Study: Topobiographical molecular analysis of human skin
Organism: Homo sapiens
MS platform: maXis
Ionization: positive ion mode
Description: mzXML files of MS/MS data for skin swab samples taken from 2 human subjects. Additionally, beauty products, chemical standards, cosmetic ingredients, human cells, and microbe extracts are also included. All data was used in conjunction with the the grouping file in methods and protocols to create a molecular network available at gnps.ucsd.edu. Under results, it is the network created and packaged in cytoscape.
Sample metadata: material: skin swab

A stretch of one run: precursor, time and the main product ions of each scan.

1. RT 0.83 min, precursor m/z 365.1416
#|M/Z|INTENSITY (%)
1|349.1501|100
2|345.2249|70

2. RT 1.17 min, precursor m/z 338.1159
#|M/Z|INTENSITY (%)
1|338.1112|100
2|279.1964|45
3|279.0801|52
4|91.0534|57

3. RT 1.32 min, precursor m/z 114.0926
#|M/Z|INTENSITY (%)
1|114.0922|100
2|96.0820|6

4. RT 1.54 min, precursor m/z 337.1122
#|M/Z|INTENSITY (%)
1|335.1470|79
2|331.2386|92
3|273.1303|96
4|225.0828|100
5|221.8996|88
6|209.0284|83

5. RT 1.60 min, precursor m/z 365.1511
#|M/Z|INTENSITY (%)
1|332.9958|49
2|306.2444|54
3|243.0946|100
4|235.1340|51

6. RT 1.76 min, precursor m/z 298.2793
#|M/Z|INTENSITY (%)
1|295.2021|9
2|281.1163|8
3|276.2660|9
4|275.2572|31
5|264.2276|10
6|257.2474|100
7|255.2690|8
8|239.2354|30
9|188.0754|9
10|177.0945|11
11|133.1016|8
12|126.1330|8
13|123.1158|13
14|121.1045|10
15|115.0772|9
16|111.1172|13
17|109.0997|9
18|103.0758|14

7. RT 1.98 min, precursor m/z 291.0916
#|M/Z|INTENSITY (%)
1|289.1636|7
2|273.0746|10
3|234.0744|8
4|233.0687|9
5|231.0728|7
6|215.0442|6
7|207.0643|13
8|205.0747|8
9|193.0816|7
10|189.0542|6
11|181.0481|9
12|166.0589|16
13|165.0550|21
14|161.0642|6
15|147.0845|7
16|140.0441|7
17|139.0405|100
18|123.0445|31

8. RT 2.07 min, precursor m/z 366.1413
#|M/Z|INTENSITY (%)
1|366.1390|100
2|364.1681|21
3|363.1937|22
4|342.1754|22
5|337.1410|34
6|325.1626|22
7|310.2833|22
8|139.0406|32
9|137.0621|27
10|135.1162|30
11|120.9099|21

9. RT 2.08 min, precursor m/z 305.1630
#|M/Z|INTENSITY (%)
1|303.1734|19
2|292.1088|22
3|265.1043|19
4|243.0592|20
5|239.0126|19
6|229.9952|26
7|219.0481|19
8|207.1358|23
9|182.0579|21
10|181.0654|18
11|156.9919|19
12|138.0656|31
13|137.0604|100
14|124.0430|18
15|123.0404|22
16|121.0652|19
17|113.0579|19
18|107.0847|19

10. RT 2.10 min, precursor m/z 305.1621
#|M/Z|INTENSITY (%)
1|288.1568|15
2|275.2572|17
3|275.0659|15
4|273.1088|14
5|221.0506|13
6|216.9112|15
7|205.1177|17
8|203.1180|13
9|185.0153|15
10|181.0507|18
11|167.0704|13
12|161.0962|13
13|155.0771|18
14|138.0624|14
15|137.0592|100
16|134.0345|16
17|122.0581|15
18|114.0664|16

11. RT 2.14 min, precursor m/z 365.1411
#|M/Z|INTENSITY (%)
1|365.1362|100
2|363.2126|7
3|363.1617|6
4|304.1190|6
5|261.1054|6
6|243.1010|4
7|233.0686|5
8|221.1008|6
9|175.1079|5
10|167.0719|9
11|165.0567|6
12|140.0669|5
13|103.0377|6

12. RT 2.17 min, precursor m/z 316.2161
#|M/Z|INTENSITY (%)
1|316.2125|100
2|281.0984|13
3|264.0984|12
4|263.0908|24
5|227.0912|14
6|223.0953|13
7|209.0806|21
8|205.0550|10
9|197.0813|17
10|171.1017|15
11|167.0693|10
12|150.0656|9
13|149.0614|60
14|133.0512|11
15|123.1191|21
16|107.0661|11
17|105.0347|31
18|102.0922|16

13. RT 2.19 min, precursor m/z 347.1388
#|M/Z|INTENSITY (%)
1|291.1954|5
2|274.0875|5
3|227.0888|6
4|209.0803|5
5|186.0841|11
6|185.0815|100
7|170.0543|10
8|165.0802|8
9|155.0651|5
10|154.0632|12
11|153.0546|16
12|139.0390|18
13|127.0377|5
14|125.0614|8
15|110.0369|6
16|109.1021|5
17|107.0518|6
18|95.0140|7

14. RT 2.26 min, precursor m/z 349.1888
#|M/Z|INTENSITY (%)
1|349.1839|100
2|345.9259|5
3|320.0919|5
4|311.1595|5
5|308.0461|5
6|293.1189|9
7|291.0733|5
8|253.0884|5
9|243.0989|5
10|235.0763|5
11|185.0811|14
12|183.0803|8
13|181.0855|5
14|146.0568|5
15|140.0411|5
16|135.0490|5
17|111.0440|5
18|110.0365|6

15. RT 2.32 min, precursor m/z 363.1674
#|M/Z|INTENSITY (%)
1|363.1650|100
2|361.1936|55
3|361.1527|35
4|318.1632|30
5|303.0659|28
6|299.0953|28
7|286.9194|35
8|272.1653|32
9|235.0609|36
10|204.0967|32
11|201.1253|28
12|164.0789|52
13|163.0821|23
14|162.0716|29
15|149.0270|28
16|114.1025|45

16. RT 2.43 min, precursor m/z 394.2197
#|M/Z|INTENSITY (%)
1|392.2216|40
2|374.2297|45
3|348.1922|48
4|347.1839|100
5|312.0576|45
6|311.1977|52
7|296.0634|57
8|252.1560|45
9|243.0930|55
10|212.1645|55
11|188.0890|50
12|149.0269|50
13|135.0421|45

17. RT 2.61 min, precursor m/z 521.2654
#|M/Z|INTENSITY (%)
1|519.1445|86
2|504.3106|43
3|503.3030|100
4|461.2181|38
5|379.1146|35
6|370.0799|40
7|337.0969|77
8|311.1136|35
9|309.1897|35
10|295.1029|43
11|266.1733|35
12|265.1651|49
13|265.0749|43
14|239.1507|37
15|221.1420|58
16|219.1083|40
17|177.1116|92
18|151.0408|38

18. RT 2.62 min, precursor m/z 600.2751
#|M/Z|INTENSITY (%)
1|598.2318|9
2|587.3201|18
3|520.3425|9
4|507.1618|8
5|450.2048|8
6|443.1583|8
7|391.6582|9
8|313.0910|9
9|283.1491|8
10|267.1222|36
11|252.1451|9
12|250.1162|21
13|249.1126|100
14|219.1244|9
15|205.0502|9
16|198.0664|11
17|190.0655|9
18|159.0818|14

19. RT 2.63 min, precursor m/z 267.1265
#|M/Z|INTENSITY (%)
1|265.1393|18
2|250.1141|14
3|249.1105|100
4|231.0978|9
5|219.1070|11
6|207.0998|7
7|205.0891|12
8|193.2029|7
9|191.0645|7
10|187.0749|12
11|173.0605|12
12|160.0907|10
13|159.0761|10
14|151.0759|7
15|128.0632|11
16|116.0631|12
17|115.0541|20
18|109.1040|8

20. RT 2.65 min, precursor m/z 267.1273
#|M/Z|INTENSITY (%)
1|250.1172|19
2|249.1124|100
3|237.1321|7
4|221.1150|10
5|205.0846|8
6|190.0957|8
7|189.0886|8
8|187.0755|13
9|173.0671|8
10|172.0512|7
11|160.0536|10
12|159.0785|7
13|145.0661|10
14|144.0586|9
15|141.0698|12
16|129.0717|9
17|128.0613|17
18|115.0552|16

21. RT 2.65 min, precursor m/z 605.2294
#|M/Z|INTENSITY (%)
1|603.2226|59
2|602.7116|59
3|602.2111|80
4|591.3591|100
5|589.3134|41
6|587.3266|69
7|521.1730|41
8|375.1844|47
9|365.1354|69
10|339.9723|45
11|264.1242|51
12|253.1231|41
13|251.1205|43
14|243.0497|49
15|243.0218|43
16|217.0723|41
17|177.1107|51
18|167.0678|49

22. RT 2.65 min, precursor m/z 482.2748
#|M/Z|INTENSITY (%)
1|479.1514|49
2|420.3162|49
3|385.1231|49
4|320.1024|51
5|303.1143|49
6|296.0772|49
7|279.1232|56
8|267.1571|74
9|249.1125|53
10|243.0590|49
11|227.0917|49
12|195.0784|56
13|181.0502|100
14|155.0375|47
15|154.1204|53
16|137.0574|53
17|123.0100|51
18|99.9791|56

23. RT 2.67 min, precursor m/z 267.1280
#|M/Z|INTENSITY (%)
1|265.1395|9
2|250.1142|15
3|249.1129|100
4|237.1109|4
5|231.1015|4
6|219.1006|7
7|207.1005|5
8|204.0762|6
9|187.0753|4
10|157.0631|5
11|141.0715|10
12|139.0546|4
13|131.0464|4
14|129.0717|3
15|128.0617|8
16|117.0705|6
17|116.0618|5
18|115.0556|6

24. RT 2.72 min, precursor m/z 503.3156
#|M/Z|INTENSITY (%)
1|468.2472|22
2|381.6584|21
3|370.1336|22
4|344.1088|41
5|327.2004|24
6|309.1929|25
7|267.1734|22
8|265.1648|33
9|239.0278|24
10|221.1377|39
11|212.1761|21
12|189.1211|19
13|182.0535|27
14|181.0504|31
15|178.1177|28
16|177.1138|91
17|134.0896|28
18|133.0872|100

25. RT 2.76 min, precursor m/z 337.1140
#|M/Z|INTENSITY (%)
1|335.1517|100
2|321.6766|41
3|296.0876|36
4|267.0825|34
5|257.1116|34
6|252.1499|34
7|241.0733|34
8|231.1030|38
9|229.0915|41
10|209.1550|36
11|196.1017|48
12|192.0277|40
13|174.9659|40
14|160.1060|40
15|155.1019|41
16|150.0384|36
17|133.0810|38
18|122.0691|52

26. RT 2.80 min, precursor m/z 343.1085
#|M/Z|INTENSITY (%)
1|325.0918|30
2|318.0959|6
3|295.1384|8
4|265.0686|6
5|221.1215|6
6|219.0716|5
7|199.0651|7
8|185.1144|16
9|184.0511|5
10|182.0509|10
11|181.0493|100
12|163.0762|26
13|160.0582|5
14|140.0479|10
15|137.0607|8
16|125.0250|6
17|108.0208|5
18|105.0349|8

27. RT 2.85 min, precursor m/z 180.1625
#|M/Z|INTENSITY (%)
1|164.1363|12
2|163.1329|100
3|163.0246|7
4|161.0608|10
5|161.0128|5
6|160.0911|6
7|160.0380|6
8|154.0732|14
9|153.0574|9
10|147.0453|12
11|145.1196|5
12|141.9579|8
13|128.0592|5
14|110.0322|5
15|108.0749|7
16|107.0701|46
17|101.0946|9
18|97.9671|8

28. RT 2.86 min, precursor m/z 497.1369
#|M/Z|INTENSITY (%)
1|495.2658|6
2|367.1256|5
3|343.1008|25
4|338.1037|5
5|337.1042|22
6|331.1083|5
7|325.0868|22
8|267.1580|7
9|245.0716|7
10|210.1279|5
11|205.0777|5
12|199.0596|21
13|182.0534|13
14|181.0502|100
15|153.0549|9
16|140.0488|7
17|122.9999|5
18|105.0738|5

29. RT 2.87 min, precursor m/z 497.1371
#|M/Z|INTENSITY (%)
1|372.0869|6
2|344.1045|8
3|343.1020|18
4|338.1149|8
5|337.1047|14
6|326.1010|6
7|325.0925|18
8|233.1415|6
9|207.1013|6
10|199.0637|10
11|182.0547|12
12|181.0510|100
13|153.0568|16
14|151.0414|6
15|149.0294|7
16|140.0475|8
17|138.0284|13
18|110.0350|8

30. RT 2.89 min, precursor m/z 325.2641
#|M/Z|INTENSITY (%)
1|303.2858|6
2|293.1495|4
3|291.1094|5
4|285.2781|16
5|267.2684|5
6|232.1227|4
7|185.1127|4
8|182.1081|4
9|179.0526|4
10|164.1377|11
11|163.1333|100
12|153.1324|4
13|151.0743|4
14|138.0321|4
15|137.0608|8
16|133.0705|7
17|109.1042|4
18|107.0703|28
